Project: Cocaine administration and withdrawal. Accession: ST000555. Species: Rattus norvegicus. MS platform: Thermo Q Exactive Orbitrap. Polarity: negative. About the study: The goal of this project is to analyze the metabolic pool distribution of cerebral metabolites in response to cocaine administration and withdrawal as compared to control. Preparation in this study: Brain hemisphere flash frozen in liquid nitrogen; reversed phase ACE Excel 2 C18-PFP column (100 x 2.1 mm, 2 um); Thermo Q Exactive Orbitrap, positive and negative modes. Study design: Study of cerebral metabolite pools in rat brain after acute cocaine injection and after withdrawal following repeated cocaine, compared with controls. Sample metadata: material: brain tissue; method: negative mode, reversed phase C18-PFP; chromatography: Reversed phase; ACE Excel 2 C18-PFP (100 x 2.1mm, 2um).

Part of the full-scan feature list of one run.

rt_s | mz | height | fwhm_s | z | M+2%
314 | 158.1 | 1.5e4 | 2 | - | -
314 | 337.2 | 1.5e4 | 4 | - | -
314 | 951.8 | 1.5e4 | 7 | - | -
314 | 365.4 | 1.4e4 | 2 | - | -
314 | 479.5 | 1.4e4 | 4 | - | -
314 | 315.1 | 1.3e4 | 2 | - | -
314 | 759.5 | 1.3e4 | 3 | - | -
314 | 716.0 | 1.3e4 | 4 | - | -
314 | 477.2 | 1.1e4 | 2 | - | -
314 | 817.2 | 1.0e4 | 2 | - | -
314 | 486.4 | 9.4e3 | 3 | - | -
314 | 713.3 | 8.5e3 | 3 | - | -
314 | 937.5 | 7.4e3 | 2 | - | -
314 | 87.0 | 6.3e3 | 13 | - | -
314 | 747.6 | 6.1e3 | 2 | - | -
314 | 381.0 | 4.7e4 | 2 | - | -
314 | 441.1 | 2.1e4 | 2 | - | -
314 | 413.5 | 2.0e4 | 2 | - | -
314 | 655.0 | 1.5e4 | 3 | - | -
314 | 651.3 | 1.4e4 | 4 | - | -
314 | 707.2 | 1.4e4 | 2 | - | -
314 | 801.5 | 1.3e4 | 3 | - | -
314 | 537.8 | 1.1e4 | 2 | - | -
314 | 866.6 | 1.1e4 | 4 | - | -
314 | 729.1 | 1.1e4 | 4 | - | -
314 | 680.5 | 1.1e4 | 3 | - | -
314 | 338.1 | 1.0e4 | 3 | - | -
314 | 484.6 | 9.5e3 | 3 | - | -
314 | 465.4 | 9.0e3 | 6 | - | -
314 | 904.0 | 9.0e3 | 4 | - | -
314 | 960.6 | 8.3e3 | 2 | - | -
314 | 788.6 | 8.2e3 | 4 | - | -
314 | 604.9 | 3.8e4 | 2 | - | -
314 | 438.1 | 3.3e4 | 2 | - | -
314 | 656.4 | 3.3e4 | 2 | - | -
314 | 516.4 | 2.8e4 | 2 | - | -
314 | 863.3 | 2.0e4 | 4 | - | -
314 | 652.4 | 2.0e4 | 3 | - | -
314 | 637.3 | 1.9e4 | 4 | - | -
314 | 581.0 | 1.9e4 | 2 | 1 | -
314 | 714.4 | 1.6e4 | 2 | - | -
314 | 537.3 | 1.4e4 | 4 | - | -
314 | 522.8 | 1.1e4 | 4 | - | -
314 | 650.0 | 9.6e3 | 4 | - | -
314 | 423.2 | 9.4e3 | 7 | - | -
314 | 715.1 | 9.1e3 | 4 | - | -
314 | 623.5 | 8.5e3 | 4 | - | -
314 | 628.5 | 7.6e3 | 2 | - | -
314 | 722.1 | 6.6e3 | 3 | - | -
315 | 321.3 | 4.9e4 | 2 | - | -
315 | 687.4 | 4.8e4 | 1 | - | -
315 | 435.0 | 3.2e4 | 2 | - | -
315 | 548.6 | 3.1e4 | 3 | - | -
315 | 294.3 | 2.6e4 | 2 | - | -
315 | 489.4 | 2.6e4 | 4 | - | -
315 | 914.5 | 2.2e4 | 2 | - | -
315 | 810.6 | 2.1e4 | 2 | - | -
315 | 913.4 | 2.0e4 | 3 | - | -
315 | 934.2 | 1.8e4 | 4 | - | -
315 | 670.3 | 1.8e4 | 2 | - | -
315 | 443.2 | 1.6e4 | 3 | - | -
315 | 317.3 | 1.6e4 | 3 | - | -
315 | 424.2 | 1.6e4 | 3 | - | -
315 | 730.0 | 1.4e4 | 4 | - | -
315 | 448.5 | 1.4e4 | 3 | - | -
315 | 935.7 | 1.3e4 | 3 | - | -
315 | 758.7 | 1.3e4 | 4 | - | -
315 | 545.4 | 1.3e4 | 6 | - | -
315 | 221.1 | 1.2e4 | 4 | - | -
315 | 731.5 | 1.2e4 | 4 | - | -
315 | 860.6 | 1.1e4 | 5 | - | -
315 | 901.4 | 1.1e4 | 6 | - | -
315 | 566.3 | 9.2e3 | 4 | - | -
315 | 824.0 | 8.3e3 | 6 | - | -
315 | 155.1 | 7.5e3 | 3 | - | -
315 | 983.9 | 6.7e3 | 3 | - | -
315 | 544.5 | 6.6e3 | 8 | - | -
315 | 390.2 | 6.3e3 | 3 | - | -
315 | 591.4 | 4.5e4 | 3 | - | -
315 | 716.5 | 2.5e4 | 6 | - | -
315 | 464.3 | 1.8e4 | 4 | - | -
315 | 710.3 | 1.7e4 | 3 | - | -
315 | 997.6 | 1.6e4 | 4 | - | -
315 | 246.0 | 1.4e4 | 2 | - | -
315 | 521.3 | 1.3e4 | 4 | - | -
315 | 818.2 | 1.1e4 | 4 | - | -
315 | 976.1 | 1.1e4 | 2 | - | -
315 | 837.9 | 1.1e4 | 2 | - | -
315 | 923.6 | 1.0e4 | 2 | - | -
315 | 719.6 | 9.7e3 | 3 | - | -
315 | 925.3 | 8.8e3 | 3 | - | -
315 | 123.0 | 8.1e3 | 3 | - | -
315 | 774.6 | 7.1e3 | 4 | - | -
316 | 293.3 | 5.0e4 | 5 | - | -
316 | 567.4 | 2.6e4 | 6 | - | -
316 | 648.8 | 2.2e4 | 2 | - | -
316 | 271.2 | 2.1e4 | 3 | - | -
316 | 230.2 | 1.9e4 | 2 | - | -
316 | 392.6 | 1.7e4 | 3 | - | -
316 | 341.4 | 1.6e4 | 4 | - | -
